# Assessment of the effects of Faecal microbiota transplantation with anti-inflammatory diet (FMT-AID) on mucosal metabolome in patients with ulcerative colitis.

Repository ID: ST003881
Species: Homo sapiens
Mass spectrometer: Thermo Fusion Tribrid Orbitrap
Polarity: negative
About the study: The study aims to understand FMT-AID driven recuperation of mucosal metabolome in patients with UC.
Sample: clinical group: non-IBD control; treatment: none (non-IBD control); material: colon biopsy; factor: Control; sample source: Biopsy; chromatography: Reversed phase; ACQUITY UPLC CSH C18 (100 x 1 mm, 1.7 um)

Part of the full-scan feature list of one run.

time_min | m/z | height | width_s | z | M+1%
7.36 | 150.9827 | 8.2e3 | 43 | - | -
7.38 | 248.0777 | 1.1e4 | 245 | - | -
7.38 | 259.1189 | 1.0e4 | 43 | - | -
7.38 | 218.9635 | 9.4e3 | 135 | - | -
7.38 | 156.0301 | 8.9e3 | 71 | - | -
7.38 | 506.1895 | 8.3e3 | 7 | - | -
7.41 | 203.0925 | 3.5e4 | 11 | - | -
7.41 | 113.9888 | 3.4e4 | 320 | - | -
7.41 | 436.1728 | 2.1e4 | 11 | - | -
7.41 | 277.1559 | 1.8e4 | 9 | - | -
7.41 | 186.0771 | 1.7e4 | 89 | - | -
7.41 | 306.9377 | 1.4e4 | 208 | - | -
7.41 | 211.9181 | 1.1e4 | 218 | - | -
7.41 | 145.9416 | 7.0e3 | 25 | - | -
7.41 | 259.0225 | 6.1e3 | 20 | - | -
7.41 | 208.9346 | 5.8e3 | 12 | - | -
7.44 | 846.3888 | 2.5e4 | 5 | - | -
7.44 | 248.1042 | 1.9e4 | 7 | - | -
7.44 | 261.0295 | 1.5e4 | 21 | - | -
7.44 | 85.0657 | 1.0e4 | 11 | - | -
7.44 | 222.9500 | 9.9e3 | 57 | - | -
7.44 | 205.0354 | 8.7e3 | 146 | - | -
7.44 | 177.0556 | 6.6e3 | 32 | - | -
7.47 | 192.0666 | 5.7e4 | 12 | - | -
7.47 | 143.0712 | 3.5e4 | 16 | - | -
7.47 | 173.5397 | 8.6e3 | 20 | - | -
7.47 | 146.9829 | 6.7e3 | 75 | - | -
7.47 | 112.0038 | 5.8e3 | 32 | - | -
7.50 | 256.0287 | 1.1e4 | 94 | - | -
7.50 | 458.8618 | 8.3e3 | 43 | - | -
7.50 | 132.9482 | 6.1e3 | 21 | - | -
7.50 | 361.1507 | 5.8e3 | 14 | - | -
7.53 | 298.0934 | 3.4e4 | 12 | - | -
7.53 | 166.9243 | 1.7e4 | 290 | - | -
7.53 | 253.9189 | 1.0e4 | 188 | - | -
7.53 | 200.9863 | 8.2e3 | 76 | - | -
7.53 | 299.9244 | 7.5e3 | 94 | - | -
7.53 | 154.9961 | 6.9e3 | 82 | - | -
7.53 | 203.0867 | 5.8e3 | 14 | - | -
7.56 | 319.0955 | 5.9e4 | 16 | 1 | 19
7.56 | 254.0672 | 1.7e4 | 9 | - | -
7.56 | 346.1146 | 1.6e4 | 12 | - | -
7.56 | 300.1930 | 1.3e4 | 11 | - | -
7.56 | 450.0032 | 1.2e4 | 7 | - | -
7.56 | 154.0509 | 1.2e4 | 426 | - | -
7.56 | 174.9515 | 1.1e4 | 297 | - | -
7.56 | 203.1289 | 8.9e3 | 9 | - | -
7.56 | 330.9209 | 8.7e3 | 59 | - | -
7.59 | 230.9559 | 6.0e4 | 293 | - | -
7.59 | 209.0456 | 5.1e4 | 7 | - | -
7.59 | 146.9232 | 3.8e4 | 37 | - | -
7.59 | 180.0666 | 2.7e4 | 14 | - | -
7.59 | 246.0385 | 2.4e4 | 9 | - | -
7.59 | 182.9886 | 2.0e4 | 57 | - | -
7.59 | 292.0441 | 1.5e4 | 7 | - | -
7.59 | 89.0149 | 1.2e4 | 18 | - | -
7.59 | 90.9970 | 1.0e4 | 30 | - | -
7.59 | 476.1676 | 9.8e3 | 9 | - | -
7.59 | 233.0432 | 9.3e3 | 7 | - | -
7.59 | 112.9721 | 8.7e3 | 80 | - | -
7.59 | 116.9144 | 8.3e3 | 122 | - | -
7.59 | 314.0249 | 8.2e3 | 18 | - | -
7.59 | 324.8824 | 6.3e3 | 23 | - | -
7.59 | 458.0775 | 5.9e3 | 12 | - | -
7.62 | 345.1557 | 4.5e4 | 11 | - | -
7.62 | 280.9384 | 1.9e4 | 181 | - | -
7.62 | 237.0617 | 7.3e3 | 211 | - | -
7.62 | 179.0713 | 6.8e3 | 39 | - | -
7.62 | 231.1239 | 6.1e3 | 11 | - | -
7.65 | 616.3317 | 4.9e4 | 9 | - | -
7.65 | 204.0666 | 4.6e4 | 11 | - | -
7.65 | 381.1071 | 2.0e4 | 7 | - | -
7.65 | 508.8766 | 1.7e4 | 131 | - | -
7.65 | 89.0264 | 1.1e4 | 36 | - | -
7.65 | 172.0404 | 9.6e3 | 12 | - | -
7.65 | 275.1138 | 9.0e3 | 7 | - | -
7.65 | 375.1201 | 8.8e3 | 7 | - | -
7.65 | 292.9870 | 6.6e3 | 23 | - | -
7.65 | 271.2281 | 6.2e3 | 9 | - | -
7.65 | 101.9408 | 5.5e3 | 12 | - | -
7.68 | 199.0976 | 8.7e4 | 14 | - | -
7.68 | 283.1189 | 7.7e4 | 16 | 1 | 13
7.68 | 91.0129 | 3.0e4 | 12 | - | -
7.68 | 180.0158 | 9.6e3 | 131 | - | -
7.68 | 181.9917 | 8.9e3 | 83 | - | -
7.71 | 157.0505 | 4.8e4 | 28 | - | -
7.71 | 91.0131 | 4.0e4 | 20 | - | -
7.71 | 213.0747 | 1.6e4 | 9 | - | -
7.71 | 257.0070 | 6.8e3 | 27 | - | -
7.71 | 297.0983 | 6.8e3 | 12 | - | -
7.71 | 327.8594 | 6.7e3 | 14 | - | -
7.71 | 327.9213 | 6.5e3 | 14 | - | -
7.71 | 163.0612 | 5.3e3 | 12 | - | -
7.74 | 247.0824 | 9.3e4 | 9 | 1 | 10
7.74 | 179.0349 | 5.7e4 | 25 | - | -
7.74 | 251.0538 | 5.0e4 | 7 | - | -
7.74 | 322.1145 | 3.3e4 | 190 | - | -
7.74 | 139.0763 | 2.3e4 | 9 | - | -
7.74 | 184.0979 | 2.2e4 | 16 | - | -
7.74 | 209.9901 | 1.4e4 | 89 | - | -
7.74 | 315.0700 | 1.1e4 | 7 | - | -
7.77 | 144.0454 | 8.4e4 | 12 | - | -
7.77 | 284.0526 | 5.0e4 | 9 | - | -
7.77 | 320.1352 | 1.3e4 | 9 | - | -
7.80 | 111.0814 | 6.9e4 | 9 | - | -
7.80 | 345.1193 | 5.1e4 | 11 | - | -
7.80 | 325.0220 | 4.6e4 | 9 | - | -
7.80 | 299.1138 | 3.3e4 | 7 | - | -
7.80 | 91.0016 | 3.1e4 | 11 | - | -
7.80 | 331.0389 | 2.8e4 | 7 | - | -
7.80 | 321.1458 | 2.7e4 | 9 | - | -
7.80 | 335.0905 | 2.1e4 | 7 | - | -
7.80 | 189.0768 | 2.1e4 | 20 | - | -
7.80 | 393.0095 | 1.9e4 | 9 | - | -
7.80 | 318.0045 | 1.6e4 | 7 | - | -
7.80 | 273.0072 | 1.4e4 | 7 | - | -
7.80 | 228.9941 | 1.1e4 | 60 | - | -
7.80 | 399.0264 | 1.1e4 | 7 | - | -
7.80 | 130.9288 | 8.5e3 | 165 | - | -
7.80 | 271.1189 | 8.2e3 | 12 | - | -
7.80 | 156.0301 | 6.4e3 | 16 | - | -
7.83 | 724.3259 | 2.5e4 | 7 | - | -
7.83 | 460.9968 | 1.0e4 | 7 | - | -
7.83 | 196.0252 | 7.7e3 | 9 | - | -
7.86 | 157.0869 | 6.0e4 | 34 | - | -
7.86 | 205.1082 | 2.6e4 | 18 | - | -
7.86 | 135.0450 | 1.7e4 | 146 | - | -
7.86 | 438.9790 | 1.7e4 | 66 | - | -
7.86 | 291.1452 | 1.7e4 | 11 | - | -
7.86 | 245.1032 | 1.1e4 | 41 | - | -
7.86 | 181.0869 | 6.6e3 | 12 | - | -
7.89 | 217.1082 | 9.5e4 | 12 | 1 | 11
7.89 | 218.0823 | 1.2e4 | 11 | - | -
7.89 | 244.1192 | 1.1e4 | 12 | - | -
7.89 | 257.1033 | 9.8e3 | 16 | - | -
7.89 | 115.0763 | 7.9e3 | 27 | - | -
7.89 | 116.9142 | 7.1e3 | 16 | - | -
7.92 | 375.1199 | 1.5e4 | 7 | - | -
7.92 | 116.9309 | 9.7e3 | 48 | - | -
7.92 | 183.0299 | 6.0e3 | 20 | - | -
7.95 | 271.0677 | 6.5e4 | 9 | - | -
7.95 | 257.0967 | 2.5e4 | 12 | - | -
7.95 | 89.0149 | 1.2e4 | 43 | - | -
7.95 | 349.9068 | 1.1e4 | 149 | - | -
7.95 | 202.9610 | 1.0e4 | 30 | - | -
7.95 | 458.8620 | 9.2e3 | 18 | - | -
7.95 | 207.9676 | 7.6e3 | 32 | - | -
7.98 | 236.0929 | 6.5e4 | 11 | - | -
7.98 | 90.9938 | 4.1e4 | 44 | - | -
7.98 | 91.0131 | 3.8e4 | 21 | - | -
7.98 | 274.1121 | 3.6e4 | 9 | - | -
7.98 | 229.1082 | 2.8e4 | 11 | - | -
7.98 | 313.1295 | 1.9e4 | 11 | - | -
7.98 | 359.1351 | 1.7e4 | 14 | - | -
7.98 | 462.1918 | 1.6e4 | 14 | - | -
7.98 | 347.1250 | 1.5e4 | 7 | - | -
7.98 | 174.9605 | 8.5e3 | 68 | - | -
7.98 | 285.1345 | 7.5e3 | 20 | - | -
7.98 | 224.9993 | 6.5e3 | 14 | - | -
7.98 | 90.9081 | 6.4e3 | 41 | - | -
7.98 | 174.0560 | 6.3e3 | 11 | - | -
7.98 | 105.0191 | 5.6e3 | 12 | - | -
8.01 | 127.0763 | 8.3e4 | 12 | - | -
8.01 | 239.0538 | 5.3e4 | 12 | - | -
8.01 | 243.0848 | 2.3e4 | 7 | - | -
8.01 | 387.1202 | 1.9e4 | 7 | - | -
8.01 | 261.0356 | 1.4e4 | 11 | - | -
8.01 | 255.0189 | 1.3e4 | 9 | - | -
8.01 | 515.2838 | 1.3e4 | 7 | - | -
8.01 | 335.1714 | 1.1e4 | 9 | - | -
8.01 | 254.0544 | 1.1e4 | 76 | - | -
8.01 | 290.1070 | 1.1e4 | 12 | - | -
8.01 | 403.1149 | 1.0e4 | 7 | - | -
8.01 | 259.0102 | 8.8e3 | 60 | - | -
8.01 | 160.0695 | 8.8e3 | 32 | - | -
8.01 | 323.0064 | 8.0e3 | 7 | - | -
8.01 | 223.0977 | 7.5e3 | 9 | - | -
8.01 | 257.0491 | 6.6e3 | 14 | - | -
8.04 | 145.0869 | 9.2e4 | 14 | - | -
8.04 | 168.0302 | 4.0e4 | 18 | - | -
8.04 | 91.0058 | 3.8e4 | 11 | - | -
8.04 | 269.1034 | 2.6e4 | 12 | - | -
8.04 | 213.0750 | 1.4e4 | 14 | - | -
8.07 | 227.0926 | 7.3e4 | 11 | 1 | 15
8.07 | 197.0819 | 4.4e4 | 11 | - | -
8.07 | 151.0399 | 4.4e4 | 57 | - | -
8.07 | 372.9016 | 3.2e4 | 275 | - | -
8.07 | 177.0556 | 2.5e4 | 11 | - | -
8.07 | 306.9192 | 1.4e4 | 155 | - | -
8.10 | 217.1082 | 6.3e4 | 9 | - | -
8.10 | 385.1617 | 1.5e4 | 9 | - | -
8.10 | 306.0767 | 1.3e4 | 36 | - | -
8.10 | 252.9034 | 6.1e3 | 14 | - | -
8.13 | 163.0400 | 6.0e4 | 80 | - | -
8.13 | 467.1244 | 1.5e4 | 11 | - | -
8.13 | 240.0807 | 6.9e3 | 23 | - | -
8.15 | 387.1662 | 8.5e4 | 11 | 1 | 25
8.15 | 211.0547 | 6.1e4 | 14 | - | -
8.15 | 173.5387 | 4.5e4 | 7 | - | -
8.15 | 329.1220 | 4.4e4 | 9 | - | -
8.15 | 303.1387 | 2.8e4 | 7 | - | -
8.15 | 200.0928 | 2.3e4 | 28 | - | -
8.15 | 200.1292 | 2.1e4 | 9 | - | -
8.15 | 275.1141 | 8.3e3 | 18 | - | -
8.15 | 253.1447 | 8.0e3 | 9 | - | -
8.15 | 303.1021 | 7.7e3 | 7 | - | -
8.15 | 476.1709 | 7.4e3 | 11 | - | -
8.15 | 327.9213 | 6.9e3 | 27 | - | -
8.15 | 222.9501 | 6.8e3 | 32 | - | -
8.18 | 185.0819 | 6.7e4 | 20 | - | -
8.18 | 91.0132 | 4.0e4 | 16 | - | -
8.18 | 241.0693 | 2.1e4 | 9 | - | -
8.18 | 767.4289 | 2.0e4 | 7 | - | -
8.18 | 396.0515 | 2.0e4 | 11 | - | -
8.18 | 385.1507 | 1.3e4 | 12 | - | -
8.18 | 411.1274 | 1.3e4 | 9 | - | -
8.18 | 323.1614 | 1.1e4 | 7 | - | -
8.18 | 275.1503 | 9.6e3 | 12 | - | -
8.18 | 198.0408 | 7.9e3 | 7 | - | -
8.18 | 181.0506 | 6.8e3 | 20 | - | -
8.18 | 237.0769 | 6.1e3 | 12 | - | -
8.21 | 266.0180 | 1.9e4 | 94 | - | -
8.21 | 163.0611 | 1.4e4 | 20 | - | -
8.21 | 394.1114 | 1.4e4 | 7 | - | -
8.21 | 343.0711 | 1.4e4 | 7 | - | -
8.21 | 166.0145 | 1.0e4 | 9 | - | -
8.21 | 213.0557 | 8.2e3 | 7 | - | -
8.21 | 323.1249 | 6.6e3 | 14 | - | -
8.24 | 185.0011 | 2.3e4 | 7 | - | -
8.24 | 183.0047 | 1.5e4 | 12 | - | -
8.24 | 234.0773 | 1.3e4 | 18 | - | -
8.24 | 195.0663 | 1.2e4 | 21 | - | -
8.24 | 151.0763 | 1.1e4 | 7 | - | -
8.24 | 460.1761 | 1.0e4 | 9 | - | -
8.24 | 327.1088 | 9.2e3 | 7 | - | -
8.24 | 246.9366 | 7.8e3 | 25 | - | -
8.27 | 317.1144 | 5.5e4 | 18 | 1 | 19
8.27 | 514.8936 | 1.7e4 | 190 | - | -
8.27 | 199.0070 | 1.1e4 | 220 | - | -
8.27 | 238.0722 | 9.8e3 | 16 | - | -
8.27 | 159.9792 | 7.7e3 | 25 | - | -
8.27 | 311.9346 | 7.7e3 | 139 | - | -
8.27 | 207.0147 | 7.2e3 | 25 | - | -
8.27 | 324.8824 | 6.4e3 | 11 | - | -
8.30 | 189.1132 | 8.7e4 | 12 | - | -
8.30 | 313.1295 | 4.6e4 | 7 | - | -
8.30 | 305.1607 | 3.8e4 | 12 | - | -
8.30 | 319.1301 | 3.7e4 | 11 | - | -
8.30 | 296.1141 | 3.5e4 | 11 | - | -
8.30 | 241.1083 | 3.3e4 | 27 | - | -
8.30 | 855.4820 | 3.2e4 | 7 | - | -
8.30 | 349.1061 | 3.0e4 | 7 | - | -
8.30 | 261.0386 | 1.5e4 | 7 | - | -
8.30 | 273.1247 | 1.3e4 | 9 | - | -
8.30 | 116.9425 | 7.5e3 | 64 | - | -
8.30 | 102.9377 | 7.4e3 | 30 | - | -
8.30 | 100.9448 | 5.7e3 | 14 | - | -
8.33 | 197.0819 | 7.4e4 | 11 | - | -
8.33 | 150.0018 | 4.7e4 | 12 | - | -
8.33 | 231.0515 | 3.2e4 | 91 | - | -
8.33 | 153.0920 | 2.6e4 | 12 | - | -
8.33 | 149.0607 | 1.3e4 | 9 | - | -
8.33 | 222.0021 | 1.1e4 | 21 | - | -
8.33 | 93.0344 | 1.0e4 | 14 | - | -
8.33 | 102.9486 | 6.9e3 | 11 | - | -
8.33 | 257.0491 | 5.8e3 | 11 | - | -
8.36 | 231.1239 | 9.4e4 | 12 | 1 | 15
8.36 | 169.0869 | 6.2e4 | 12 | - | -
8.36 | 232.5611 | 3.4e4 | 87 | - | -
8.36 | 355.1036 | 3.4e4 | 18 | - | -
8.36 | 899.5084 | 3.0e4 | 7 | - | -
8.36 | 591.3199 | 2.9e4 | 7 | - | -
8.36 | 337.1230 | 2.2e4 | 7 | - | -
8.36 | 345.1094 | 1.3e4 | 11 | - | -
8.36 | 112.9878 | 9.1e3 | 25 | - | -
8.36 | 136.8917 | 6.7e3 | 34 | - | -
8.39 | 339.0376 | 4.4e4 | 7 | - | -
8.39 | 345.0546 | 3.6e4 | 7 | - | -
8.39 | 287.0228 | 2.8e4 | 7 | - | -
8.39 | 418.9797 | 2.7e4 | 7 | - | -
8.39 | 255.0849 | 2.1e4 | 7 | - | -
8.39 | 435.9699 | 2.0e4 | 7 | - | -
8.39 | 504.9257 | 1.6e4 | 7 | - | -
8.39 | 413.0420 | 1.5e4 | 7 | - | -
8.39 | 203.4988 | 1.4e4 | 94 | - | -
8.39 | 332.0201 | 1.4e4 | 7 | - | -
8.39 | 167.1076 | 1.0e4 | 18 | - | -
8.39 | 210.0408 | 7.9e3 | 41 | - | -
8.42 | 534.9363 | 2.7e4 | 7 | - | -
8.42 | 943.5341 | 2.6e4 | 7 | - | -
8.42 | 237.1133 | 2.5e4 | 14 | - | -
8.42 | 259.1189 | 1.8e4 | 16 | - | -
8.42 | 205.0119 | 7.3e3 | 12 | - | -
8.45 | 243.1239 | 7.1e4 | 12 | - | -
8.45 | 255.1240 | 4.1e4 | 25 | - | -
8.45 | 291.0811 | 2.9e4 | 11 | - | -
8.45 | 230.0646 | 2.8e4 | 9 | - | -
8.45 | 448.9902 | 2.8e4 | 9 | - | -
8.45 | 99.0814 | 2.6e4 | 9 | - | -
8.45 | 228.0096 | 2.6e4 | 9 | - | -
8.45 | 275.0452 | 2.5e4 | 9 | - | -
8.45 | 465.9804 | 2.3e4 | 7 | - | -
8.45 | 452.1499 | 2.2e4 | 9 | - | -
8.45 | 296.0778 | 2.2e4 | 21 | - | -
8.45 | 281.0621 | 2.1e4 | 9 | - | -
8.45 | 443.0775 | 1.6e4 | 7 | - | -
8.45 | 331.1303 | 1.3e4 | 34 | - | -
8.45 | 365.1818 | 8.6e3 | 9 | - | -
8.48 | 211.0976 | 3.5e4 | 16 | - | -
8.48 | 266.0362 | 3.1e4 | 91 | 2 | 32
8.48 | 185.0383 | 2.4e4 | 91 | - | -
8.48 | 449.0947 | 1.6e4 | 7 | - | -
8.48 | 648.1986 | 1.5e4 | 7 | - | -
8.48 | 255.1140 | 1.5e4 | 12 | - | -
8.48 | 288.0646 | 1.4e4 | 9 | - | -
8.48 | 179.0713 | 1.2e4 | 53 | - | -
8.48 | 254.9391 | 1.1e4 | 144 | - | -
8.48 | 130.9286 | 1.1e4 | 25 | - | -
8.48 | 102.9377 | 7.3e3 | 14 | - | -
8.51 | 375.1200 | 3.2e4 | 7 | - | -
8.51 | 171.0121 | 2.4e4 | 98 | - | -
8.51 | 112.9990 | 2.1e4 | 64 | - | -
8.51 | 315.0836 | 1.7e4 | 9 | - | -
8.51 | 258.0206 | 1.3e4 | 94 | - | -
8.51 | 253.1084 | 1.3e4 | 14 | - | -
8.51 | 213.9639 | 1.1e4 | 68 | - | -
8.51 | 116.9309 | 9.8e3 | 53 | - | -
8.51 | 247.0647 | 8.2e3 | 21 | - | -
8.54 | 162.0559 | 9.7e4 | 9 | - | -
8.54 | 289.1295 | 1.7e4 | 12 | - | -
8.54 | 243.0333 | 1.6e4 | 84 | - | -
8.54 | 390.8744 | 1.3e4 | 71 | - | -
8.54 | 132.9483 | 1.1e4 | 84 | - | -
8.54 | 368.8897 | 1.0e4 | 30 | - | -
8.54 | 323.0288 | 8.7e3 | 37 | - | -
8.54 | 266.0533 | 8.3e3 | 23 | - | -
8.54 | 141.0920 | 8.0e3 | 28 | - | -
8.57 | 275.1502 | 9.8e4 | 7 | - | -
8.57 | 317.1508 | 5.4e4 | 14 | 1 | 16
8.57 | 267.0440 | 4.4e4 | 87 | 2 | 31
8.57 | 360.2394 | 3.7e4 | 11 | - | -
8.57 | 286.0948 | 2.9e4 | 11 | - | -
8.57 | 194.0459 | 2.9e4 | 11 | - | -
8.57 | 320.8865 | 1.3e4 | 52 | - | -
8.57 | 458.8617 | 9.5e3 | 20 | - | -
8.57 | 246.0625 | 8.6e3 | 85 | - | -
8.60 | 378.9186 | 7.2e4 | 218 | - | -
8.60 | 221.0797 | 2.3e4 | 12 | - | -
8.60 | 294.9539 | 1.7e4 | 133 | - | -
8.60 | 299.9193 | 1.6e4 | 57 | - | -
8.60 | 695.1770 | 1.0e4 | 12 | - | -
8.60 | 257.0491 | 9.4e3 | 28 | - | -
8.60 | 576.8640 | 8.0e3 | 20 | - | -
8.60 | 136.0402 | 7.6e3 | 16 | - | -
8.60 | 240.0808 | 6.9e3 | 25 | - | -
8.63 | 140.9860 | 6.3e4 | 192 | - | -
8.63 | 155.0713 | 3.0e4 | 18 | - | -
8.63 | 273.1346 | 1.8e4 | 28 | - | -
8.63 | 245.1032 | 1.5e4 | 14 | - | -
8.63 | 155.1077 | 1.3e4 | 7 | - | -
8.63 | 260.9023 | 1.3e4 | 105 | - | -
8.63 | 117.9248 | 9.5e3 | 92 | - | -
8.63 | 248.0725 | 9.5e3 | 59 | - | -
8.63 | 254.0726 | 8.1e3 | 14 | - | -
8.63 | 191.0714 | 6.8e3 | 7 | - | -
8.66 | 447.1299 | 9.9e4 | 11 | 1 | 26
8.66 | 319.1763 | 6.1e4 | 7 | - | -
8.66 | 173.9261 | 4.6e4 | 66 | - | -
8.66 | 90.9939 | 4.1e4 | 28 | - | -
8.66 | 319.1666 | 3.4e4 | 9 | - | -
8.66 | 260.9164 | 3.4e4 | 190 | - | -
8.66 | 209.0949 | 3.4e4 | 48 | - | -
8.66 | 129.9362 | 3.2e4 | 68 | - | -
8.66 | 446.9060 | 3.1e4 | 36 | - | -
8.66 | 452.9231 | 1.7e4 | 34 | - | -
8.66 | 394.8910 | 1.5e4 | 39 | - | -
8.66 | 217.1446 | 1.2e4 | 16 | - | -
8.66 | 180.8996 | 1.1e4 | 64 | - | -
8.66 | 328.8897 | 7.8e3 | 25 | - | -
8.66 | 188.9331 | 7.3e3 | 12 | - | -
8.66 | 241.0120 | 7.2e3 | 62 | - | -
8.66 | 115.9068 | 6.9e3 | 14 | - | -
8.66 | 100.9222 | 6.9e3 | 23 | - | -
8.66 | 266.9193 | 6.6e3 | 12 | - | -
8.69 | 189.1132 | 8.9e4 | 11 | - | -
8.69 | 246.0385 | 8.0e4 | 9 | - | -
8.69 | 152.0352 | 6.3e4 | 14 | - | -
8.69 | 113.9261 | 5.0e4 | 135 | - | -
8.69 | 329.1145 | 3.6e4 | 12 | - | -
8.69 | 241.1084 | 3.1e4 | 11 | - | -
8.69 | 117.9189 | 3.0e4 | 121 | - | -
8.69 | 328.9039 | 2.8e4 | 80 | - | -
8.69 | 198.9316 | 2.2e4 | 100 | - | -
8.69 | 233.0573 | 1.9e4 | 68 | - | -
8.69 | 263.0287 | 1.7e4 | 12 | - | -
8.69 | 239.0928 | 1.7e4 | 12 | - | -
8.69 | 308.0092 | 1.5e4 | 12 | - | -
8.69 | 314.0261 | 1.5e4 | 12 | - | -
8.69 | 238.9318 | 1.4e4 | 76 | - | -
8.69 | 287.6119 | 1.4e4 | 52 | - | -
